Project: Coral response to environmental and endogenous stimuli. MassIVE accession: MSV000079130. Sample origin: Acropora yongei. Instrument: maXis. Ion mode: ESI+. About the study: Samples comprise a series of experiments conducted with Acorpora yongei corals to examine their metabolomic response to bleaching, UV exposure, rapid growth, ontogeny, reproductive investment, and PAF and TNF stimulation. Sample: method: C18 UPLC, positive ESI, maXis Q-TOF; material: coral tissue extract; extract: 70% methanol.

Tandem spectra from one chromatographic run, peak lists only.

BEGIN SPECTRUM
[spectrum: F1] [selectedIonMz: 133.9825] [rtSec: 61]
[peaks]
88.957 / 17
97.960 / 22
106.965 / 23
107.964 / 18
113.967 / 31
115.968 / 41
116.932 / 100
116.972 / 16
128.960 / 18
133.982 / 39
END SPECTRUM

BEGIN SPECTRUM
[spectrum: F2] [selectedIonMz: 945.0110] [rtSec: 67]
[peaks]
636.968 / 100
703.187 / 72
755.494 / 74
773.847 / 62
792.813 / 47
795.359 / 46
798.629 / 33
830.589 / 49
865.809 / 49
942.344 / 51
END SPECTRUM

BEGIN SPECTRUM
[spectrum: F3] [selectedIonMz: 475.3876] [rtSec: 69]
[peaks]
113.021 / 16
149.044 / 28
200.062 / 31
202.059 / 21
207.071 / 100
208.071 / 20
209.071 / 23
223.066 / 61
313.217 / 24
473.320 / 38
END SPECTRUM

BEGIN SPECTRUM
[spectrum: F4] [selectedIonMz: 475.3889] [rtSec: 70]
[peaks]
133.052 / 22
149.045 / 27
200.064 / 27
202.068 / 29
207.069 / 87
208.066 / 46
223.063 / 100
224.061 / 22
225.078 / 25
473.316 / 43
END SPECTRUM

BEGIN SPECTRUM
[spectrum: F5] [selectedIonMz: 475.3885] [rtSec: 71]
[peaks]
118.124 / 21
149.043 / 34
200.063 / 21
207.070 / 93
223.066 / 100
224.067 / 23
225.074 / 22
268.127 / 20
316.080 / 20
473.321 / 66
END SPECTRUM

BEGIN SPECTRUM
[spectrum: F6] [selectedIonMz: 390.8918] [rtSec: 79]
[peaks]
123.115 / 21
149.025 / 100
150.939 / 23
197.942 / 28
204.021 / 26
276.886 / 22
282.842 / 22
312.914 / 28
316.887 / 22
330.915 / 24
END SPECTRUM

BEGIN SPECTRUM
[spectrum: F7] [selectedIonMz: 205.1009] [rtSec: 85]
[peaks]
92.060 / 22
118.066 / 100
132.095 / 22
142.066 / 27
143.075 / 73
144.080 / 28
145.087 / 21
160.943 / 20
164.913 / 21
174.990 / 20
END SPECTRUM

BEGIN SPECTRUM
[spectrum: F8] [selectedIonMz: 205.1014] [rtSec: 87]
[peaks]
115.054 / 40
118.067 / 100
119.068 / 19
130.069 / 19
132.090 / 22
133.924 / 21
143.074 / 33
144.082 / 35
146.062 / 58
197.947 / 22
END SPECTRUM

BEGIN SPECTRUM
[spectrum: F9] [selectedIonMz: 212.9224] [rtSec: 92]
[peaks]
88.955 / 30
106.963 / 29
115.971 / 83
124.974 / 46
127.945 / 24
133.981 / 100
134.972 / 21
142.987 / 56
143.985 / 21
145.961 / 22
END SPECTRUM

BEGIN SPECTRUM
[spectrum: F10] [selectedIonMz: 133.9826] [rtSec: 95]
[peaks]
88.952 / 83
90.952 / 43
97.963 / 38
106.965 / 52
107.959 / 39
115.971 / 46
116.935 / 100
124.976 / 58
125.974 / 47
133.982 / 38
END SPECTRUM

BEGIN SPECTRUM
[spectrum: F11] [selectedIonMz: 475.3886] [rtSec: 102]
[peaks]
133.053 / 38
149.046 / 30
167.059 / 22
199.058 / 21
200.066 / 34
207.069 / 100
223.066 / 56
226.085 / 24
443.811 / 22
473.322 / 63
END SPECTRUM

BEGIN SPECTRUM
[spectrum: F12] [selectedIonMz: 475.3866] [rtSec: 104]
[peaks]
149.045 / 37
167.062 / 23
200.063 / 39
207.069 / 100
208.079 / 24
223.067 / 93
224.060 / 26
225.077 / 39
283.868 / 24
473.316 / 61
END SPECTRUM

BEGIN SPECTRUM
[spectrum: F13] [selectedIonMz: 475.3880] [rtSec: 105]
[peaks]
133.049 / 42
149.045 / 54
200.062 / 55
202.063 / 38
207.070 / 92
213.917 / 33
223.065 / 100
224.070 / 32
448.836 / 32
473.324 / 57
END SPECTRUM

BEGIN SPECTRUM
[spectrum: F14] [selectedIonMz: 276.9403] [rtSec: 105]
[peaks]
107.085 / 20
134.942 / 100
155.916 / 22
170.964 / 21
212.924 / 21
218.947 / 26
238.940 / 20
239.941 / 22
255.895 / 26
272.912 / 23
END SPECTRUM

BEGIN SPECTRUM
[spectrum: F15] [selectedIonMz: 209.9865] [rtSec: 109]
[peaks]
88.955 / 40
97.957 / 26
106.962 / 73
115.969 / 60
116.935 / 60
133.981 / 99
136.945 / 31
140.961 / 29
142.986 / 100
176.984 / 42
END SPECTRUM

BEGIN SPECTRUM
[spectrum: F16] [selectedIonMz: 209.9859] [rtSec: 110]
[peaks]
88.953 / 57
97.959 / 60
106.966 / 38
115.972 / 80
116.931 / 39
124.977 / 54
133.982 / 100
134.941 / 50
142.986 / 34
158.971 / 32
END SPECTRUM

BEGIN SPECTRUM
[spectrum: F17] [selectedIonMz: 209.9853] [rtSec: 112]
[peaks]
88.953 / 59
97.959 / 32
106.964 / 56
115.971 / 57
116.932 / 44
122.952 / 30
124.976 / 56
133.980 / 100
134.945 / 50
156.971 / 25
END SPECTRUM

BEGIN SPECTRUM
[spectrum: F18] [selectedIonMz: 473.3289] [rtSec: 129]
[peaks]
200.065 / 54
207.070 / 100
208.068 / 29
223.065 / 85
243.903 / 22
268.124 / 26
336.237 / 28
347.059 / 21
366.373 / 21
431.790 / 21
END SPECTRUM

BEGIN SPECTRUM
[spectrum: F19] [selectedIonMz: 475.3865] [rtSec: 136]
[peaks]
133.056 / 34
149.045 / 57
200.063 / 33
207.071 / 76
208.066 / 28
209.067 / 23
223.065 / 100
328.877 / 23
397.842 / 22
473.315 / 76
END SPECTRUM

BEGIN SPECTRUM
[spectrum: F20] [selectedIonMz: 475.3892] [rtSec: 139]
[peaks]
133.050 / 21
200.066 / 21
207.070 / 47
223.066 / 100
224.066 / 28
225.078 / 23
236.902 / 19
261.908 / 19
417.836 / 18
473.322 / 89
END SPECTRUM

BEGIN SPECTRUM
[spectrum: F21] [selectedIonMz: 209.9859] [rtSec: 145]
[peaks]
88.955 / 66
97.960 / 100
106.964 / 41
115.971 / 82
116.928 / 37
122.979 / 43
131.000 / 26
133.982 / 66
158.972 / 32
194.910 / 37
END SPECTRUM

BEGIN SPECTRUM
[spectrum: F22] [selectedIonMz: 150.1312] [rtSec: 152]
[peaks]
106.020 / 22
116.932 / 31
116.948 / 19
116.972 / 26
120.079 / 42
134.097 / 74
134.120 / 21
135.106 / 100
138.950 / 24
150.130 / 22
END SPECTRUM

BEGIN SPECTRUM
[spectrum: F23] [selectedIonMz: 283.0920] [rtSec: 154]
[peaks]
98.028 / 22
136.063 / 100
191.940 / 17
193.953 / 18
203.914 / 17
207.072 / 17
240.027 / 18
243.908 / 22
260.917 / 19
270.927 / 18
END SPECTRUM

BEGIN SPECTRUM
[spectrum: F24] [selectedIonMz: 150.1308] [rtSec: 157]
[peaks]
106.068 / 12
108.086 / 11
116.934 / 12
120.084 / 20
120.946 / 11
121.080 / 15
134.098 / 53
134.942 / 21
135.106 / 100
138.950 / 14
END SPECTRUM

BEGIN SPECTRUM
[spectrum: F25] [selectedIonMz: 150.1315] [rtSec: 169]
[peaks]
96.005 / 7
107.084 / 7
109.087 / 9
116.065 / 6
120.082 / 38
121.086 / 12
133.984 / 7
134.098 / 58
135.106 / 100
136.106 / 18
END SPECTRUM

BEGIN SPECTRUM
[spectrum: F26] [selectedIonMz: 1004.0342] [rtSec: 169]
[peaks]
305.110 / 15
747.573 / 11
765.825 / 16
795.960 / 11
873.186 / 11
873.674 / 14
943.995 / 100
944.924 / 12
944.992 / 11
945.991 / 13
END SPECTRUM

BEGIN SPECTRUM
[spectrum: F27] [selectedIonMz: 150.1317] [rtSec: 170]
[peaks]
107.068 / 12
116.933 / 8
119.080 / 13
120.082 / 17
121.089 / 6
134.098 / 57
135.105 / 100
136.110 / 15
148.118 / 10
150.131 / 25
END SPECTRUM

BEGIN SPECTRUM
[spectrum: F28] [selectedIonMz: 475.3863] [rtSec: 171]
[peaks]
149.044 / 43
200.062 / 23
207.070 / 100
208.069 / 56
223.063 / 94
224.064 / 28
225.063 / 22
359.270 / 21
413.261 / 27
473.315 / 38
END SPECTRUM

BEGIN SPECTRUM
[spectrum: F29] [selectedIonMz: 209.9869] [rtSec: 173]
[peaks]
88.954 / 19
97.959 / 27
106.965 / 40
122.952 / 33
124.975 / 28
133.981 / 100
134.979 / 25
142.983 / 21
154.961 / 21
178.916 / 26
END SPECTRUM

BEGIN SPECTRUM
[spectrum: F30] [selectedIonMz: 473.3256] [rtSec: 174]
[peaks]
151.052 / 21
165.994 / 24
167.058 / 22
168.059 / 23
200.066 / 23
207.071 / 76
223.070 / 100
344.318 / 23
382.878 / 21
473.327 / 96
END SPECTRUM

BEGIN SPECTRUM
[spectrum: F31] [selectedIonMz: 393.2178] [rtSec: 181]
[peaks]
120.085 / 53
149.022 / 100
194.913 / 51
231.944 / 49
238.875 / 53
253.953 / 53
264.850 / 50
272.937 / 52
294.897 / 48
302.836 / 48
END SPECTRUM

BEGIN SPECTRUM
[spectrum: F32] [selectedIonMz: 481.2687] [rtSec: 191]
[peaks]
144.104 / 9
336.906 / 11
354.994 / 10
358.840 / 12
370.093 / 11
381.400 / 9
381.913 / 9
393.859 / 12
411.837 / 10
481.262 / 100
END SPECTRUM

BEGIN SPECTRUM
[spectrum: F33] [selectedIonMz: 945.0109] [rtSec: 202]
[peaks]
237.187 / 49
437.878 / 44
681.353 / 37
683.948 / 39
698.767 / 100
742.766 / 55
770.746 / 40
772.310 / 61
783.183 / 81
817.741 / 55
END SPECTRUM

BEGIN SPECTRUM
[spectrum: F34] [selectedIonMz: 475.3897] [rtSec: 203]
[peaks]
149.046 / 33
200.063 / 25
202.060 / 28
207.071 / 100
223.063 / 46
224.065 / 38
262.921 / 22
348.344 / 20
387.863 / 21
473.326 / 50
END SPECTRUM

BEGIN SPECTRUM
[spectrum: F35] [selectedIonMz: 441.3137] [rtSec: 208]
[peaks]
116.073 / 30
185.164 / 100
186.168 / 22
199.184 / 14
213.162 / 36
214.163 / 12
229.153 / 24
324.909 / 9
360.357 / 10
383.903 / 12
END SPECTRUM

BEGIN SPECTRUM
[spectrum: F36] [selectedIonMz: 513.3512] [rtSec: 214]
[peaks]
116.072 / 24
143.120 / 38
171.115 / 100
239.179 / 43
284.194 / 65
333.917 / 22
345.097 / 23
361.862 / 21
416.113 / 27
436.829 / 24
END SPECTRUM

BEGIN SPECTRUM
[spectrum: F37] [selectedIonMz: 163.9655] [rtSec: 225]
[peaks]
97.960 / 44
106.965 / 54
110.044 / 18
115.967 / 35
124.974 / 52
125.976 / 19
133.980 / 100
137.967 / 21
142.985 / 44
162.117 / 24
END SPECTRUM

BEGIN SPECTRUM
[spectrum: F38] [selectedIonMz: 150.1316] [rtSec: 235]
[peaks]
93.067 / 8
116.935 / 9
119.071 / 8
120.082 / 29
121.085 / 8
134.098 / 65
135.106 / 100
136.113 / 10
136.975 / 8
150.128 / 25
END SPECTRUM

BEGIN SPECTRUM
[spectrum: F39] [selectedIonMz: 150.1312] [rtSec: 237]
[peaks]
91.058 / 8
106.072 / 9
108.090 / 7
116.934 / 6
120.082 / 12
133.094 / 6
134.098 / 48
135.105 / 100
136.106 / 25
139.058 / 7
END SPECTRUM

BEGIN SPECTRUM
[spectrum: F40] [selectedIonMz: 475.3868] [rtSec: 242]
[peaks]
149.047 / 44
200.061 / 27
207.069 / 100
208.069 / 28
223.064 / 62
241.070 / 19
331.891 / 23
359.247 / 23
419.844 / 21
473.323 / 55
END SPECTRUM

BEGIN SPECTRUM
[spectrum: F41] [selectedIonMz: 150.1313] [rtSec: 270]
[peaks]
108.087 / 5
116.932 / 4
120.082 / 24
130.074 / 5
134.098 / 49
134.942 / 8
135.107 / 100
136.109 / 8
138.967 / 5
150.130 / 8
END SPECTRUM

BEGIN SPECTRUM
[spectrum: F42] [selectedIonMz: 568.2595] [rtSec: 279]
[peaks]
137.062 / 21
203.180 / 29
249.183 / 36
277.181 / 100
278.184 / 57
351.216 / 57
383.242 / 25
396.780 / 23
466.779 / 21
542.165 / 23
END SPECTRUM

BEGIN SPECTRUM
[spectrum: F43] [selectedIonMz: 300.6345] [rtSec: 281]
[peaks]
109.103 / 20
174.080 / 17
186.925 / 21
192.122 / 18
215.840 / 18
231.139 / 24
235.127 / 25
244.134 / 93
245.141 / 18
253.142 / 100
END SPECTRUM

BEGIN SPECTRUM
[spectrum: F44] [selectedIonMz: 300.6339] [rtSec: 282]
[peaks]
101.956 / 56
113.989 / 40
159.116 / 41
172.934 / 41
194.904 / 45
235.263 / 49
240.098 / 48
244.129 / 71
253.138 / 100
262.144 / 53
END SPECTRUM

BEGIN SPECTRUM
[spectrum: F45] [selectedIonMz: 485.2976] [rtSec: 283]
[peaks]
83.891 / 27
122.100 / 25
269.166 / 23
274.897 / 27
294.771 / 26
337.253 / 38
406.865 / 30
412.282 / 100
413.279 / 31
432.303 / 45
END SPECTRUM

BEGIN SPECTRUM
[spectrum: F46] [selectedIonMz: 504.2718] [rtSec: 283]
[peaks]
116.020 / 63
223.063 / 59
239.140 / 59
313.366 / 70
315.176 / 58
341.192 / 100
343.831 / 62
370.335 / 57
410.861 / 64
420.040 / 58
END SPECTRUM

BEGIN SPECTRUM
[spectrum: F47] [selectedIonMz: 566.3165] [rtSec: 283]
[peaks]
111.065 / 11
184.074 / 100
185.073 / 14
243.946 / 11
360.240 / 11
372.306 / 10
396.911 / 10
422.781 / 11
467.807 / 11
504.264 / 15
END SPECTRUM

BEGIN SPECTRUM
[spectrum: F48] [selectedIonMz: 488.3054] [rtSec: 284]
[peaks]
219.979 / 13
250.968 / 10
268.924 / 12
276.897 / 10
313.916 / 11
334.849 / 10
340.944 / 11
349.931 / 10
425.105 / 10
488.300 / 100
END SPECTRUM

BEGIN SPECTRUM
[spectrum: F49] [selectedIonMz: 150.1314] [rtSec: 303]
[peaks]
106.066 / 5
107.072 / 5
119.080 / 9
120.082 / 15
121.087 / 8
132.971 / 5
134.097 / 57
135.106 / 100
136.107 / 16
150.128 / 14
END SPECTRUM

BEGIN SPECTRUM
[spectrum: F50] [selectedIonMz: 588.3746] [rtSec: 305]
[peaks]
103.052 / 13
172.059 / 14
184.075 / 100
185.077 / 22
302.872 / 12
385.789 / 12
415.391 / 13
438.783 / 12
473.312 / 12
490.220 / 13
END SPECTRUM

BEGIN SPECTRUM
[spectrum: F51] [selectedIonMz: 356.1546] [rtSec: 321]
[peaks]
119.091 / 24
131.003 / 31
147.029 / 23
156.039 / 46
158.999 / 53
161.072 / 23
182.037 / 27
203.025 / 31
219.050 / 29
275.124 / 100
END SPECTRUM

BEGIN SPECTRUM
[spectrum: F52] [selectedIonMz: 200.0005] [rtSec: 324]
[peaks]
122.948 / 22
138.960 / 31
140.960 / 100
144.963 / 18
148.979 / 31
156.964 / 53
158.975 / 37
168.974 / 23
174.978 / 26
176.981 / 73
END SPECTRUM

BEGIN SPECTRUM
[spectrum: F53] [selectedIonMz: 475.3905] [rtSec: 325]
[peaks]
167.060 / 57
207.069 / 85
208.068 / 76
223.064 / 81
276.890 / 58
370.879 / 70
417.320 / 69
421.877 / 69
427.418 / 84
473.322 / 100
END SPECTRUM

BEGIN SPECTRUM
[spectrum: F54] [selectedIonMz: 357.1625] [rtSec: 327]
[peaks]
105.072 / 20
149.013 / 23
156.038 / 100
158.999 / 30
219.054 / 26
228.059 / 53
276.130 / 73
293.055 / 33
311.067 / 25
315.161 / 34
END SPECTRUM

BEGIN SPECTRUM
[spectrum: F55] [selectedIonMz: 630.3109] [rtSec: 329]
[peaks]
120.964 / 16
208.000 / 100
209.000 / 12
405.301 / 18
427.284 / 17
428.282 / 26
445.296 / 12
481.416 / 11
525.248 / 18
533.285 / 11
END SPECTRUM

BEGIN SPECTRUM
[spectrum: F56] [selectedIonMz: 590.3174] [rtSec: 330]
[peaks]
124.998 / 4
184.074 / 100
185.079 / 12
289.214 / 4
331.261 / 5
350.281 / 4
369.288 / 4
405.301 / 31
406.302 / 14
503.277 / 6
END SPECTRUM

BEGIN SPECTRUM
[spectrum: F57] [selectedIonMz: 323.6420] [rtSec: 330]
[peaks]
162.948 / 95
180.959 / 100
184.075 / 51
192.960 / 45
198.968 / 39
240.102 / 40
252.114 / 34
256.117 / 43
303.262 / 38
315.164 / 75
END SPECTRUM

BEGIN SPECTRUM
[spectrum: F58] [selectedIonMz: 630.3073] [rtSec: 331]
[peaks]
208.003 / 34
427.283 / 58
428.285 / 19
445.293 / 100
446.299 / 57
551.277 / 27
552.273 / 23
569.282 / 48
570.287 / 28
628.355 / 27
END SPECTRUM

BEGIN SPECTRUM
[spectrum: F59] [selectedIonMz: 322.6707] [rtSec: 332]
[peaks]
136.933 / 27
162.946 / 57
179.145 / 100
180.957 / 49
224.900 / 26
258.102 / 23
260.088 / 23
267.126 / 23
270.909 / 23
293.218 / 25
END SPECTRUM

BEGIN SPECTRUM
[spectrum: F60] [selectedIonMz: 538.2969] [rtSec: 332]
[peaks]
93.071 / 25
146.982 / 100
190.136 / 22
319.373 / 23
324.891 / 22
330.652 / 23
333.242 / 59
414.475 / 23
432.796 / 23
479.213 / 55
END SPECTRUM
